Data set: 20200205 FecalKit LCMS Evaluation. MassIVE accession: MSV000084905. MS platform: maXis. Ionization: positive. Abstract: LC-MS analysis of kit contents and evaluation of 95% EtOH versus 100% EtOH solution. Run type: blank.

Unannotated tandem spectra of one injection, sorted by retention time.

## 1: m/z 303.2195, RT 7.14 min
(80.9167 198) | (82.9159 112) | (113.0338 87) | (115.0478 179) | (175.0088 108) | (242.0845 85) | (245.0637 129) | (245.0984 90) | (246.0657 120) | (247.0816 100) | (251.1068 101) | (257.8889 106) | (267.0541 102) | (273.1012 101) | (301.0916 87) | (301.1257 148) | (301.1987 85) | (303.2176 999)

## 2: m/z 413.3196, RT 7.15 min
(80.9183 137) | (82.9167 95) | (95.0169 93) | (115.0294 98) | (125.0739 95) | (131.0596 154) | (139.0149 90) | (147.0957 98) | (184.0917 103) | (222.8791 117) | (241.1771 95) | (287.9475 90) | (289.2728 100) | (351.1385 95) | (357.1887 93) | (357.2664 95) | (376.9626 107) | (413.3147 999)

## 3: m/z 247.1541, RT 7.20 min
(107.0335 32) | (124.0608 999) | (125.0677 116) | (148.0636 70) | (165.0917 89) | (180.0875 32) | (189.0929 30) | (203.1189 32) | (206.1222 72) | (239.1019 32) | (247.1567 133)

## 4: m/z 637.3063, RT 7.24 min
(133.0737 40) | (162.9914 72) | (184.0792 39) | (239.0263 39) | (260.9753 50) | (295.1067 62) | (337.0121 394) | (339.0238 42) | (393.0810 257) | (425.0558 47) | (469.1154 47) | (525.1812 207) | (526.1873 129) | (581.2401 594) | (582.2438 136) | (583.2361 67) | (603.1102 39) | (637.3055 999)

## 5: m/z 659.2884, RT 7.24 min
(82.9150 64) | (136.0362 67) | (166.0321 57) | (193.0971 60) | (205.0744 52) | (238.8299 47) | (280.9901 72) | (314.9154 62) | (327.9502 67) | (382.7559 50) | (404.7640 60) | (528.7850 52) | (541.1505 57) | (545.4163 49) | (619.1779 49) | (656.3890 54) | (657.0119 65) | (659.2891 999)

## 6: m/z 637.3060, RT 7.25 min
(141.0448 17) | (147.0927 36) | (174.9989 25) | (227.0344 17) | (239.0319 37) | (295.1002 20) | (337.0134 350) | (338.0207 26) | (393.0788 163) | (469.1167 32) | (525.1755 185) | (526.1797 78) | (581.2407 542) | (582.2457 158) | (583.2472 47) | (637.3066 999)

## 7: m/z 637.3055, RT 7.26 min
(147.0933 64) | (162.9941 42) | (227.0310 28) | (239.0329 34) | (337.0133 246) | (338.0154 34) | (393.0778 163) | (394.0829 40) | (469.1140 60) | (525.1764 176) | (526.1791 48) | (581.2421 530) | (582.2459 179) | (583.2490 39) | (637.3056 999)

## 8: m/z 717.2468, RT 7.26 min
(80.9187 588) | (82.9135 267) | (97.0387 281) | (121.0031 219) | (147.0912 240) | (152.8625 246) | (295.0740 274) | (336.1162 233) | (527.1308 383) | (565.1360 226) | (641.7949 240) | (644.8029 219) | (659.2858 999) | (659.3728 260) | (661.2988 233) | (666.2806 240) | (702.5395 322) | (714.4331 267)

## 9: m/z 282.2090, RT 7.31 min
(80.9163 38) | (82.9141 79) | (90.9463 23) | (97.0368 77) | (102.0671 36) | (107.0538 20) | (134.0712 205) | (141.1060 26) | (161.1049 47) | (164.0050 53) | (164.9909 36) | (207.1230 41) | (224.0543 33) | (240.2649 32) | (241.8753 48) | (259.8765 40) | (266.2469 28) | (282.2079 999)

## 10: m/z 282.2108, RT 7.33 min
(74.9650 42) | (80.9148 55) | (81.9957 52) | (88.0441 44) | (116.0830 45) | (134.0738 71) | (139.8869 48) | (169.0244 45) | (184.8688 51) | (210.1100 43) | (211.1348 65) | (215.0833 51) | (224.1913 40) | (237.0108 49) | (252.8950 48) | (261.8970 58) | (265.1635 45) | (282.2103 999)

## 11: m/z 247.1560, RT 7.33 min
(124.0614 999) | (125.0648 200) | (148.0612 108) | (186.1191 34) | (189.0985 33) | (203.1216 105) | (206.1200 60) | (212.1240 39) | (247.1536 118)

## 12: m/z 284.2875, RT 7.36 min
(84.9982 39) | (85.0723 45) | (88.0501 58) | (112.9649 53) | (121.0728 40) | (124.0634 56) | (129.0833 43) | (149.0046 41) | (155.0842 47) | (165.9274 46) | (165.9958 37) | (211.1859 38) | (224.1470 45) | (227.9580 41) | (228.2165 40) | (263.0886 37) | (267.1920 101) | (284.2834 999)

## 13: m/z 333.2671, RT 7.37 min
(80.9187 91) | (101.0330 128) | (121.0802 128) | (152.9211 64) | (187.0998 85) | (193.0669 83) | (197.2108 102) | (205.0591 80) | (209.0112 150) | (227.0798 158) | (242.9571 93) | (273.1275 85) | (275.1436 99) | (290.8662 69) | (313.2824 67) | (331.1087 75) | (331.2725 77) | (333.2691 999)

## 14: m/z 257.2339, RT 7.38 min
(80.9175 178) | (81.0390 72) | (82.9158 107) | (83.0538 132) | (89.0277 159) | (103.0487 147) | (117.0643 64) | (117.9191 65) | (119.9510 73) | (135.0907 62) | (140.0102 67) | (177.1224 64) | (187.0934 69) | (199.0026 107) | (224.1345 65) | (233.1874 57) | (239.1859 61) | (257.2353 999)

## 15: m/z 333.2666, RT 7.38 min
(99.0168 82) | (108.0610 62) | (134.9871 94) | (160.9886 119) | (161.0726 77) | (169.0818 87) | (186.8638 84) | (191.0127 92) | (199.0475 107) | (232.0096 72) | (236.1576 89) | (237.0955 124) | (294.9510 69) | (295.0076 72) | (299.1482 102) | (331.2004 69) | (331.3201 97) | (333.2687 999)

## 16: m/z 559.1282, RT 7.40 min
(99.0157 27) | (178.9697 27) | (197.0599 48) | (203.0067 33) | (247.1073 27) | (259.1598 34) | (269.1258 26) | (272.1042 28) | (279.1432 42) | (280.1463 27) | (286.9953 29) | (301.2026 184) | (339.2156 28) | (342.2368 27) | (377.1959 26) | (379.0426 30) | (517.4590 26) | (559.1311 999)

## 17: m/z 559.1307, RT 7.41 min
(80.9184 16) | (93.0401 15) | (123.0151 13) | (175.1288 12) | (196.0584 12) | (223.0509 18) | (224.0494 13) | (225.0375 18) | (285.1128 12) | (301.0427 20) | (301.2020 99) | (302.2249 13) | (357.0573 17) | (372.0965 13) | (374.0912 14) | (464.0056 17) | (557.2628 15) | (559.1298 999)

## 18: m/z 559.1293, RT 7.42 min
(190.9924 11) | (209.0048 13) | (221.0988 11) | (226.0474 11) | (239.0721 10) | (245.0613 10) | (247.1141 11) | (284.0481 14) | (301.2009 127) | (302.2063 14) | (313.2063 20) | (329.3458 12) | (356.0557 27) | (375.0967 15) | (483.2264 10) | (534.0181 11) | (557.2900 16) | (559.1299 999)

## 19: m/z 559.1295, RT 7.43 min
(97.0341 9) | (123.0177 17) | (279.0922 12) | (301.2006 57) | (302.2062 27) | (303.1998 9) | (313.0850 10) | (346.1653 11) | (371.0897 20) | (372.0911 12) | (373.0902 29) | (373.2206 9) | (374.0915 16) | (397.2158 11) | (419.8980 12) | (429.1991 10) | (557.2791 12) | (559.1295 999)

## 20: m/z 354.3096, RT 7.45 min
(76.9720 147) | (83.0532 108) | (90.9486 110) | (96.0542 108) | (101.0120 128) | (103.0336 102) | (111.0510 97) | (113.0525 143) | (117.0471 147) | (157.0993 102) | (181.0627 119) | (191.1615 91) | (266.9817 99) | (303.2911 104) | (313.2788 400) | (331.2939 999) | (332.2894 195) | (354.3065 391)

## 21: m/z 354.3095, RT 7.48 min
(76.9750 76) | (83.0562 71) | (94.0120 78) | (94.9865 149) | (113.0520 74) | (117.0479 69) | (121.0415 115) | (127.0653 78) | (139.0564 69) | (169.0676 78) | (213.1109 80) | (295.2708 103) | (306.2003 80) | (313.2808 255) | (331.2938 999) | (332.3015 334) | (333.2949 101) | (354.3094 530)

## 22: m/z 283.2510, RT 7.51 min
(80.9189 249) | (83.0559 246) | (85.0711 333) | (93.0375 336) | (95.0540 411) | (97.0387 205) | (97.0723 417) | (129.0635 283) | (135.0932 672) | (139.0823 252) | (149.1103 311) | (163.1259 184) | (164.1293 146) | (167.1261 557) | (181.1382 311) | (195.1651 177) | (247.2270 999) | (265.2365 831)

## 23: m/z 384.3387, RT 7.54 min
(97.0723 80) | (98.0735 76) | (121.0381 72) | (123.0907 145) | (129.0856 80) | (139.0848 76) | (142.0519 85) | (149.1103 89) | (170.1334 72) | (180.0798 97) | (205.0062 74) | (255.1037 80) | (273.1141 76) | (322.3046 116) | (338.3336 999) | (339.3363 252) | (339.8270 95) | (382.1704 107)

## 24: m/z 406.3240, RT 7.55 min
(101.0285 44) | (143.0204 42) | (165.9101 56) | (190.9815 49) | (192.0973 62) | (194.8235 45) | (227.1157 56) | (234.1184 55) | (305.2286 48) | (309.1536 44) | (310.2542 44) | (315.1748 47) | (331.2036 59) | (339.2108 48) | (357.2318 60) | (360.3193 100) | (363.2502 48) | (406.3248 999)

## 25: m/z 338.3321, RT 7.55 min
(80.9182 108) | (95.0557 98) | (111.0871 182) | (114.0700 98) | (138.8809 143) | (149.0372 118) | (153.1412 121) | (170.1338 140) | (173.0387 103) | (177.1386 101) | (199.1935 108) | (240.2250 135) | (253.1122 111) | (303.3000 150) | (304.2960 143) | (311.6893 148) | (322.2870 135) | (338.3340 999)

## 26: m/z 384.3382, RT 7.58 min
(90.9484 76) | (109.0738 138) | (121.0802 80) | (128.0803 136) | (137.0411 74) | (151.0534 80) | (294.3039 82) | (297.8317 95) | (314.1986 82) | (321.3013 186) | (323.1364 95) | (323.3010 87) | (327.2607 102) | (332.7986 80) | (338.3295 999) | (339.3424 267) | (355.9618 80) | (382.6584 82)

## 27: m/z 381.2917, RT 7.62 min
(100.0436 97) | (132.9057 78) | (135.0942 75) | (161.9426 82) | (193.0513 95) | (193.0691 87) | (195.0530 95) | (249.2388 95) | (268.9017 95) | (293.3004 97) | (306.1902 95) | (307.1506 78) | (311.2365 82) | (332.2130 116) | (333.2737 114) | (338.3342 262) | (363.3087 85) | (381.2923 999)

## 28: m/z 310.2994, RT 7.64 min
(80.9146 96) | (83.0547 196) | (93.0403 75) | (109.0733 83) | (128.0795 92) | (139.0906 137) | (139.1231 87) | (156.1167 105) | (167.1191 77) | (179.0447 107) | (185.8453 77) | (205.0655 134) | (251.1445 75) | (259.8407 77) | (275.2646 92) | (287.0703 73) | (293.2610 73) | (310.2985 999)

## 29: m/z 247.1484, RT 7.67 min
(124.0611 999) | (125.0643 110) | (149.0691 40) | (165.0953 74) | (189.0964 48) | (190.0947 35) | (206.1235 106)

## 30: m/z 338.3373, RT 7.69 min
(83.0553 101) | (95.0598 101) | (99.0867 83) | (111.0530 87) | (113.0381 90) | (123.0555 80) | (136.0960 131) | (190.0095 80) | (209.1167 78) | (218.0616 99) | (227.1593 80) | (235.1189 126) | (254.2369 90) | (290.8782 80) | (296.3259 94) | (319.1600 101) | (321.3096 138) | (338.3335 999)

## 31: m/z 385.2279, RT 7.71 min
(107.0615 93) | (109.0738 86) | (137.0360 90) | (147.0398 109) | (151.0557 83) | (154.0622 97) | (163.0853 109) | (180.0914 86) | (203.0805 95) | (246.8374 102) | (256.8111 86) | (322.3147 95) | (329.9260 147) | (348.2906 114) | (366.3621 100) | (383.1598 119) | (383.2339 140) | (385.2283 999)

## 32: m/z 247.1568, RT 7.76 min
(124.0615 999) | (125.0623 114) | (148.0621 66) | (189.0970 74) | (206.1194 30) | (207.1494 38) | (247.1530 234)

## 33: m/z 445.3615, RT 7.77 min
(80.9150 209) | (115.0476 101) | (123.0138 74) | (138.9841 67) | (175.0144 101) | (181.1030 67) | (184.9598 67) | (193.9727 76) | (196.9581 70) | (211.0480 67) | (325.7245 70) | (327.1077 70) | (371.7814 67) | (373.2235 89) | (376.9654 70) | (443.2182 105) | (443.3317 76) | (445.3610 999)

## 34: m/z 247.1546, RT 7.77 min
(108.0356 31) | (124.0621 999) | (125.0641 126) | (148.0641 37) | (165.0919 44)

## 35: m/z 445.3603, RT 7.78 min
(97.0376 98) | (103.9826 131) | (121.0770 157) | (123.0552 140) | (155.1256 121) | (165.0658 104) | (180.0903 131) | (192.0939 134) | (258.9307 111) | (259.0441 131) | (273.1724 196) | (309.0688 104) | (309.1234 134) | (314.7899 114) | (343.7602 144) | (353.2347 134) | (385.1162 127) | (445.3610 999)

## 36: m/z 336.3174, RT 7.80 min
(81.0413 178) | (83.0541 170) | (93.0420 227) | (97.0715 276) | (100.0474 279) | (109.0747 279) | (149.1107 328) | (151.0895 183) | (163.1231 143) | (184.1511 252) | (184.8679 308) | (191.1577 145) | (296.2857 192) | (303.2935 387) | (319.2935 999) | (320.2925 200) | (321.3127 227) | (336.3157 750)

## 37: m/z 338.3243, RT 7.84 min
(93.0417 561) | (95.0554 651) | (98.0748 494) | (111.0895 999) | (123.0901 662) | (125.1085 628) | (139.0849 819) | (142.1038 561) | (145.0471 460) | (147.0996 471) | (151.1251 707) | (177.1452 494) | (319.1831 707) | (320.3107 471) | (321.1993 471) | (321.3035 797) | (336.3085 595) | (336.3478 516)

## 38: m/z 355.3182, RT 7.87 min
(76.9735 110) | (117.0503 135) | (123.0550 89) | (125.0520 93) | (129.0526 114) | (135.0615 85) | (139.1207 91) | (147.0647 114) | (150.9516 95) | (168.1711 80) | (222.0934 108) | (266.1503 87) | (272.0096 91) | (314.2707 91) | (331.2917 999) | (332.2957 144) | (336.1529 85) | (355.3132 313)

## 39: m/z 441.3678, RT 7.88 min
(80.9158 57) | (83.0581 35) | (125.1085 36) | (133.0760 36) | (135.0587 47) | (162.8847 37) | (173.0682 37) | (191.1613 51) | (192.1708 43) | (203.1226 72) | (236.1569 39) | (237.0929 61) | (242.1936 36) | (270.2238 49) | (305.1262 38) | (311.1385 43) | (439.2184 48) | (441.3663 999)

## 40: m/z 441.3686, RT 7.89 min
(80.9166 71) | (123.0953 37) | (140.0920 34) | (177.1426 26) | (184.8716 42) | (190.1486 27) | (197.1275 31) | (207.1539 35) | (218.9901 30) | (247.1862 26) | (287.2251 65) | (366.1483 27) | (391.2035 29) | (405.3371 27) | (421.2323 27) | (439.1898 34) | (439.2248 56) | (441.3661 999)

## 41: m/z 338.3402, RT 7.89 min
(82.9166 333) | (85.0678 298) | (114.0628 640) | (124.9967 307) | (149.1088 377) | (163.0529 368) | (179.1538 333) | (181.0612 386) | (185.8759 763) | (194.1081 307) | (205.1824 351) | (240.2228 465) | (268.2511 368) | (282.2676 368) | (303.2909 351) | (304.3031 324) | (321.3039 999) | (322.3148 438)

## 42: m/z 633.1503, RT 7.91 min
(96.9957 85) | (115.0496 93) | (135.0572 87) | (198.0612 87) | (217.0576 131) | (255.0453 91) | (296.1048 98) | (322.8748 98) | (350.9506 105) | (410.9635 149) | (551.4203 93) | (566.1432 100) | (584.2120 147) | (596.2808 89) | (599.4294 87) | (631.2870 113) | (631.3497 165) | (633.1503 999)

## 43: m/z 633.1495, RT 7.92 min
(179.0844 45) | (188.9783 44) | (210.0682 36) | (252.1128 39) | (277.0965 37) | (339.0182 40) | (339.8674 41) | (341.2269 42) | (354.2672 52) | (378.8033 46) | (409.1476 37) | (431.0693 62) | (519.0870 39) | (577.2413 39) | (614.9107 41) | (618.4077 45) | (631.4813 91) | (633.1553 999)

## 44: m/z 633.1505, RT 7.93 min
(137.9978 14) | (186.1061 14) | (207.0179 15) | (208.0174 14) | (208.8816 11) | (208.9874 15) | (223.0396 12) | (224.0424 11) | (238.8830 12) | (265.0903 12) | (301.0490 13) | (307.0324 12) | (323.0926 12) | (329.1291 15) | (372.0872 13) | (374.0997 12) | (601.3956 17) | (633.1531 999)

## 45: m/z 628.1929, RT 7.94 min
(136.9903 146) | (149.0239 296) | (207.0169 184) | (223.0518 330) | (226.0236 112) | (266.9858 320) | (281.0385 210) | (283.0411 175) | (284.9954 289) | (299.0581 175) | (355.0593 299) | (357.0562 203) | (371.0966 999) | (372.0888 370) | (373.0822 237) | (429.0847 179) | (445.1238 260) | (446.1232 134)

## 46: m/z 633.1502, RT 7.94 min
(207.0108 8) | (223.0476 15) | (266.0065 13) | (268.9857 12) | (280.9215 8) | (282.0409 19) | (297.0681 8) | (299.0664 13) | (357.0601 18) | (371.0953 8) | (372.0995 10) | (373.0920 33) | (374.0958 12) | (375.0969 10) | (431.0858 12) | (447.1195 15) | (630.4792 9) | (633.1513 999)

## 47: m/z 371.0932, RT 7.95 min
(80.9160 98) | (107.9399 198) | (132.9875 151) | (179.0840 110) | (197.1077 95) | (236.9635 105) | (266.9903 281) | (267.9846 98) | (268.9669 123) | (278.9634 105) | (283.1023 95) | (284.9945 645) | (299.0504 274) | (355.0610 999) | (356.0644 178) | (369.1507 95) | (369.1751 141) | (369.3004 125)

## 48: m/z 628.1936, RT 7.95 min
(207.0149 330) | (208.0236 132) | (223.0483 426) | (225.0373 203) | (266.9860 296) | (267.9854 132) | (281.0370 332) | (284.9987 189) | (299.0488 372) | (355.0588 587) | (356.0637 287) | (359.0188 188) | (371.0935 999) | (372.0928 310) | (373.0874 338) | (429.0841 132) | (445.1170 376) | (447.1097 126)

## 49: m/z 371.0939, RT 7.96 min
(85.0735 134) | (94.9875 114) | (125.0386 117) | (197.0669 136) | (207.0191 223) | (266.9844 203) | (267.9871 131) | (269.9631 161) | (275.1465 178) | (281.0355 223) | (285.0004 554) | (297.2694 139) | (315.1855 145) | (331.2971 117) | (355.0647 999) | (356.0605 793) | (369.1889 145) | (369.2557 142)

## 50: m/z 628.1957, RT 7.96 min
(149.0225 129) | (207.0193 187) | (223.0480 460) | (225.0299 189) | (266.9843 282) | (281.0385 270) | (284.9966 142) | (299.0525 246) | (300.0518 163) | (355.0612 354) | (356.0629 214) | (357.0587 122) | (371.0954 999) | (372.0957 310) | (373.0934 231) | (445.1160 264) | (446.1166 280) | (447.1248 179)

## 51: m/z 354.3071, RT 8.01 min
(94.9874 69) | (100.0380 73) | (113.0489 152) | (115.0122 70) | (124.9978 78) | (131.0650 173) | (147.0631 69) | (237.1504 69) | (293.2175 73) | (295.2677 114) | (312.1256 73) | (313.2834 224) | (327.2213 75) | (331.2928 999) | (332.3015 186) | (333.3135 108) | (352.2480 72) | (354.3103 555)

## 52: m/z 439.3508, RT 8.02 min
(82.9121 53) | (115.9447 54) | (135.0556 96) | (145.0758 52) | (147.0990 53) | (173.1124 93) | (189.1460 53) | (205.1449 82) | (206.8759 74) | (267.0341 56) | (272.9512 52) | (347.2192 54) | (403.3411 53) | (421.3419 50) | (423.3389 70) | (437.1859 97) | (437.2319 143) | (439.3512 999)

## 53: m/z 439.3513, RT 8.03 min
(123.0172 81) | (137.1101 51) | (169.0664 45) | (177.1072 57) | (191.0816 49) | (193.0608 53) | (249.0913 55) | (261.1592 43) | (262.8955 44) | (277.0850 61) | (295.1449 42) | (351.1292 51) | (379.1694 43) | (391.2072 51) | (399.1880 41) | (406.6652 41) | (437.1984 143) | (439.3513 999)

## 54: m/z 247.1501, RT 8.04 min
(124.0611 999) | (125.0658 102) | (148.0614 35) | (189.0945 46) | (206.1207 51) | (247.1492 111)

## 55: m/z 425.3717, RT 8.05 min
(109.0726 122) | (123.0170 128) | (135.0931 147) | (147.0936 132) | (157.0094 124) | (175.1292 120) | (187.1284 105) | (189.1453 151) | (203.1609 122) | (205.1782 606) | (217.1787 439) | (259.2260 235) | (269.2152 101) | (329.2711 101) | (353.1471 99) | (407.3659 246) | (423.1974 145) | (425.3676 999)

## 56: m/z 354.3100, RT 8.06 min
(74.9936 209) | (76.9740 225) | (99.0345 124) | (103.0298 94) | (111.0358 118) | (113.0519 478) | (125.0724 69) | (129.0508 163) | (147.0642 119) | (209.0643 67) | (295.2687 99) | (296.2712 69) | (313.2851 206) | (314.2823 76) | (331.2939 999) | (332.2966 311) | (349.3128 60) | (354.3126 505)

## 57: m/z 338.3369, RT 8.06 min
(80.9188 47) | (83.0536 59) | (95.0556 60) | (97.0370 71) | (97.0727 113) | (109.0744 66) | (114.0680 68) | (125.0706 59) | (135.0926 53) | (139.1255 81) | (219.1928 70) | (254.2449 45) | (256.2462 120) | (257.2597 58) | (279.1460 48) | (321.3095 142) | (336.1930 52) | (338.3333 999)

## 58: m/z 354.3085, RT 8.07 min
(74.9940 158) | (77.9750 57) | (80.9166 126) | (85.0767 49) | (94.9867 65) | (99.0351 111) | (101.0126 50) | (103.0306 52) | (111.0901 70) | (117.0491 86) | (295.2747 72) | (296.2744 69) | (313.2807 312) | (314.2863 111) | (315.2913 72) | (331.2938 999) | (332.2973 215) | (354.3079 592)

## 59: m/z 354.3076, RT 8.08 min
(76.9727 146) | (101.0141 301) | (103.0342 78) | (111.0387 82) | (113.0476 120) | (114.1061 77) | (117.0502 124) | (131.0636 111) | (295.2706 190) | (313.2782 366) | (314.3021 124) | (319.2905 100) | (331.2925 999) | (332.2972 418) | (333.2952 164) | (349.2977 98) | (352.1629 80) | (354.3121 829)

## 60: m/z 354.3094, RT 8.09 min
(89.0117 63) | (99.0335 119) | (101.0147 180) | (113.0495 103) | (117.0462 138) | (123.0166 78) | (129.0494 94) | (147.0633 137) | (225.1886 64) | (235.1112 61) | (295.2696 244) | (313.2812 293) | (314.2898 68) | (331.2936 999) | (332.2917 266) | (349.3068 128) | (352.3517 72) | (354.3110 542)
